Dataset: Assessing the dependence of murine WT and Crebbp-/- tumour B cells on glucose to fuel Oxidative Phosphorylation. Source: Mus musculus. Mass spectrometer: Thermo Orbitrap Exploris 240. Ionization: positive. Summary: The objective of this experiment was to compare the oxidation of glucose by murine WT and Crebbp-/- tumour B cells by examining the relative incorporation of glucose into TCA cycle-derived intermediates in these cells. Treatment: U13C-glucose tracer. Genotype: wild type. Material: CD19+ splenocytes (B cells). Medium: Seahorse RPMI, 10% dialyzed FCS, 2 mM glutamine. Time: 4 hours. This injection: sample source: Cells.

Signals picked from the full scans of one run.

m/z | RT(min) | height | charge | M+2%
124.087 | 20.28 | 3.4e5 | - | -
195.123 | 20.33 | 8.0e4 | - | -
146.084 | 20.34 | 5.2e4 | - | -
97.076 | 20.36 | 9.8e4 | - | -
104.107 | 20.36 | 8.1e4 | - | -
122.071 | 20.38 | 1.9e5 | - | -
98.071 | 20.41 | 7.8e5 | - | -
119.082 | 20.41 | 6.8e5 | - | -
124.087 | 20.41 | 3.8e5 | - | -
101.071 | 20.41 | 3.7e5 | - | -
95.061 | 20.44 | 6.4e5 | - | -
212.089 | 20.49 | 9.9e4 | - | -
100.074 | 20.52 | 6.1e4 | - | -
103.087 | 20.53 | 9.1e5 | - | -
194.085 | 20.53 | 5.8e5 | - | -
124.087 | 20.53 | 5.0e5 | - | -
126.103 | 20.53 | 1.1e5 | - | -
87.055 | 20.53 | 1.0e5 | - | -
112.087 | 20.57 | 9.0e5 | - | -
119.082 | 20.57 | 6.7e5 | - | -
76.039 | 20.57 | 9.2e4 | - | -
100.078 | 20.58 | 5.6e4 | - | -
124.087 | 20.60 | 4.4e5 | - | -
101.071 | 20.60 | 3.2e5 | - | -
110.071 | 20.60 | 2.4e5 | - | -
172.072 | 20.60 | 2.1e5 | - | -
122.071 | 20.60 | 1.9e5 | - | -
125.082 | 20.60 | 1.2e5 | - | -
97.076 | 20.60 | 1.1e5 | - | -
115.087 | 20.60 | 1.0e5 | - | -
140.082 | 20.60 | 9.0e4 | - | -
194.085 | 20.68 | 5.9e5 | - | -
151.123 | 20.68 | 2.0e5 | - | -
98.071 | 20.71 | 5.2e5 | - | -
124.087 | 20.71 | 2.0e5 | - | -
103.087 | 20.74 | 7.9e5 | - | -
119.082 | 20.74 | 4.1e5 | - | -
101.071 | 20.74 | 2.3e5 | - | -
125.082 | 20.74 | 1.4e5 | - | -
86.084 | 20.74 | 6.0e4 | - | -
